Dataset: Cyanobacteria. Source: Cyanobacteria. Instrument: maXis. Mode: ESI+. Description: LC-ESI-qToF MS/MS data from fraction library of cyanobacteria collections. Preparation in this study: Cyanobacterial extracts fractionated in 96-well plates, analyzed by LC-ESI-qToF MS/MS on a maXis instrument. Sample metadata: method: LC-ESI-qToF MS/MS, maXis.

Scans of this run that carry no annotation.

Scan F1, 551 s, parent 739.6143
123.0757 5
151.1479 4
226.9481 11
275.1643 4
306.2657 7
342.8907 4
381.2961 100
381.3523 5
382.2993 32
382.9732 5
383.3063 8
385.2825 5
423.3451 5
463.1075 5
470.7499 5
496.1563 4
631.0820 5
722.3798 5

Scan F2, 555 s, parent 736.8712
105.0635 7
173.1157 9
226.9552 15
243.9499 7
285.9355 9
345.8942 9
362.9168 14
379.2940 8
381.2964 100
382.2994 39
398.9429 7
417.1670 7
430.3059 9
465.2222 7
544.4311 8
550.1116 8
605.2578 8
634.9189 8

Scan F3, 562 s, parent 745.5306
184.8889 2
200.9471 2
239.1422 2
311.1997 2
343.1667 3
385.2317 3
386.2362 3
387.2574 2
430.9177 2
466.5460 2
472.9066 2
512.8029 2
548.8502 2
555.8480 2
722.1595 2
743.5227 5
744.0218 2
745.5209 100

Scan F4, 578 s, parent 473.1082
116.0497 13
116.9404 7
166.8924 7
172.1150 32
177.1106 7
188.0962 9
286.0257 14
288.0228 9
322.9050 9
355.2168 9
367.2573 7
404.9151 8
455.5269 7
470.4903 7
470.9696 7
471.1047 100
471.3298 10

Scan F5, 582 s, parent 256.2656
95.0793 100
121.0985 67
215.8842 75
233.0530 75
233.9020 69
243.0424 65

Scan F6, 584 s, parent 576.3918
158.9628 51
184.8873 55
209.1145 65
226.9506 85
244.9822 54
257.1035 52
304.8942 51
306.8911 61
322.1863 65
347.2677 56
371.1694 70
409.3243 62
442.8563 100
460.8264 52
464.3709 56
565.4001 49
565.8735 76
573.3398 55

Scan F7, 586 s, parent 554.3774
133.0843 9
197.2241 8
226.9464 7
232.1224 8
276.8614 7
280.8864 9
309.1364 8
360.8863 10
412.2105 8
479.3623 8
521.3635 8
524.3582 8
543.8876 8
551.6270 11
551.8898 8
552.3590 7
552.8699 8
554.3712 100

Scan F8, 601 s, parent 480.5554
148.0901 5
229.2439 6
242.2798 6
282.1579 5
293.1384 6
319.2213 7
344.8690 5
371.1508 5
377.2108 5
397.0243 5
400.9044 5
413.3496 5
441.2530 5
441.3338 8
444.7929 6
445.2674 6
477.3758 6
480.5485 100

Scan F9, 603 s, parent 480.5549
219.0565 4
221.1826 4
226.9565 10
257.2893 4
324.1550 4
343.1415 5
381.2934 3
382.2920 4
439.3280 4
441.2951 4
444.3148 4
444.7849 4
465.2130 4
477.3441 3
478.5361 3
478.7687 4
480.5484 100

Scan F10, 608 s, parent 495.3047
172.1193 5
226.9504 46
242.2740 5
260.8808 7
270.3163 5
294.9443 5
312.8353 6
352.9107 5
357.9087 5
362.9282 14
381.3009 8
382.2943 12
426.1294 6
430.9087 8
492.5475 7
493.1557 6
493.5540 13
495.2979 100

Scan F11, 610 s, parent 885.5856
172.1143 5
226.9523 10
301.1393 6
303.0875 4
362.9325 4
410.4720 9
411.4790 6
413.2645 40
414.2714 4
415.2745 5
495.2995 100
496.3020 39
497.3036 12
498.2789 5
498.9083 6
523.6198 5
536.3347 4
885.5753 8

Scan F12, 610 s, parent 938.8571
128.9517 4
175.1407 5
226.9493 5
295.1839 4
337.2904 5
410.8295 4
466.2706 4
466.5335 100
467.5373 45
468.5418 13
475.3397 4
495.2989 4
498.8976 4
503.2316 4
561.8067 4
566.8867 4
936.6942 4
938.8475 10

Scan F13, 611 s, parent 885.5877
158.9617 6
242.9314 5
301.1743 6
367.2814 5
410.4720 8
411.4766 6
413.2641 33
414.2726 10
415.3317 5
416.2733 5
494.5583 12
495.2978 100
496.3044 15
556.3288 6
715.4810 5
736.4595 5
786.8114 5
885.5825 7

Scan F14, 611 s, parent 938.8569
226.9504 23
270.3166 4
301.1329 5
362.9257 6
446.8617 4
466.5313 100
467.5413 21
468.7968 6
609.8206 4
640.2767 6
735.0936 4
756.2953 5
770.8461 5
800.8588 5
804.8347 6
820.2893 6
935.5634 4
938.8500 6

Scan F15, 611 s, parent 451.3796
133.0957 7
147.1208 7
158.9670 9
201.0042 8
381.2975 15
382.2935 11
402.8605 10
413.2610 19
414.2515 7
436.2637 8
449.2702 7
449.3643 7
451.3763 100

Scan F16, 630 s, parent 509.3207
158.9643 36
238.8984 29
262.8965 41
303.8944 45
304.8111 38
306.8845 43
316.7933 42
354.8868 36
374.8792 37
439.1563 39
506.3019 100
506.3563 33
506.4542 53

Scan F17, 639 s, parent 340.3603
114.0913 4
153.1636 4
181.1600 3
183.1721 3
185.1898 5
254.2463 3
284.2924 4
303.2989 2
321.3116 4
338.1896 3
338.3378 14
340.3566 100

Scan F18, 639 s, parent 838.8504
158.9620 19
226.9494 100
227.0105 8
227.9518 9
228.9548 9
320.8666 8
362.0055 8
362.9223 16
430.9141 10
498.9069 14
507.3692 8
566.8862 32
567.0592 8
567.8930 10
634.8707 14
702.8610 19
770.8568 11
838.8517 8

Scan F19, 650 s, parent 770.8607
158.9636 44
159.9650 9
226.9513 100
284.8256 13
301.1764 8
336.9364 9
362.9232 42
364.9284 9
430.9169 24
430.9744 9
498.9038 35
535.3356 8
566.8887 21
566.9513 10
634.8743 36
702.8565 15
702.9114 9
770.8564 11

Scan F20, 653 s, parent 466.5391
158.9621 2
226.9498 5
235.1434 2
242.2796 1
282.2792 2
326.8778 2
333.0166 2
362.9300 4
377.9043 2
381.3246 2
389.3064 2
456.8595 2
464.4095 2
464.4995 2
464.5320 2
466.5339 100

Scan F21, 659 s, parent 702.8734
90.9736 8
158.9621 29
160.9658 10
226.9496 49
228.9570 8
294.9374 10
296.6905 9
362.9178 35
424.2584 10
429.1592 10
430.9142 100
431.9202 15
432.9279 8
498.9044 34
500.9131 10
566.8873 25
572.8668 8
634.8649 12

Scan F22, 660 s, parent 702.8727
158.9635 19
185.8867 6
216.1237 5
226.9490 77
228.9670 5
294.9319 12
362.9243 48
363.9306 9
371.1667 9
430.9108 100
431.9134 10
432.9171 9
498.9004 16
566.8829 16
566.9623 6
621.8765 6
672.0106 6
688.6384 7

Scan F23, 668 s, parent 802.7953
135.1078 11
226.9514 100
227.9504 13
228.9642 9
258.9076 10
301.1362 9
301.1812 12
330.2362 9
341.2128 10
362.9232 25
430.9190 23
488.8031 11
498.8973 22
566.8933 9
734.8721 10
775.5186 10
800.5037 10
800.8304 19

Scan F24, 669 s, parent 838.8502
85.9810 7
146.1230 9
158.9628 12
226.9490 100
242.9314 9
270.9681 8
294.9394 11
352.8997 7
362.9224 25
430.9208 26
445.2601 7
498.8946 10
566.8907 54
634.8764 25
635.8757 9
702.8553 31
703.8595 9
761.7953 8

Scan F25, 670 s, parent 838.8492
158.9623 28
226.9497 100
227.9424 7
247.0935 7
268.9642 7
295.0197 8
296.9338 8
332.8128 8
336.9248 7
362.9308 21
430.9132 21
437.1828 7
566.8884 18
578.9325 7
606.7817 8
634.8754 21
702.8634 25
735.7950 8

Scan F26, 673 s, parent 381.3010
113.0670 9
175.0538 10
187.0910 10
192.0399 8
198.9524 9
231.1157 17
231.8465 8
234.1707 7
250.1693 8
273.1668 12
315.2091 19
316.2085 9
341.4005 9
342.2201 100
343.1275 9
343.2289 12
344.2137 11
358.0333 7

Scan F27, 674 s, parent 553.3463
226.9486 7
282.3027 4
329.1235 4
352.8889 4
362.9275 5
441.2179 17
442.2230 7
486.2987 4
497.2788 100
498.2826 42
499.2829 7
515.2814 4
538.3050 6
550.6144 5
551.2766 5
551.5914 12
551.6323 6
553.3519 4

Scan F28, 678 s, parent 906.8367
158.9644 12
207.0595 8
226.9500 100
227.9533 11
294.9337 11
362.9220 44
409.1445 8
430.9118 28
494.5603 9
498.8980 10
503.2401 8
566.8987 12
567.8894 7
572.8996 7
634.8777 18
702.8538 12
770.8535 19
904.5585 19

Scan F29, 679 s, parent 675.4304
146.1146 6
158.9625 9
200.9633 7
226.9544 8
329.1663 6
335.9682 6
420.1846 7
420.8458 6
474.9401 7
482.5190 7
540.8831 7
571.8758 6
602.5236 6
606.8158 7
607.4583 6
669.1246 6
672.4082 8
675.4212 100

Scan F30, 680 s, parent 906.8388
158.9602 11
200.9501 15
226.9492 100
242.9196 12
362.9223 20
430.9096 27
480.5748 11
498.8975 15
539.2375 12
552.2415 10
566.8940 21
581.2226 10
625.2755 10
634.8877 20
702.8580 20
703.9839 13
770.8534 29
771.8557 14
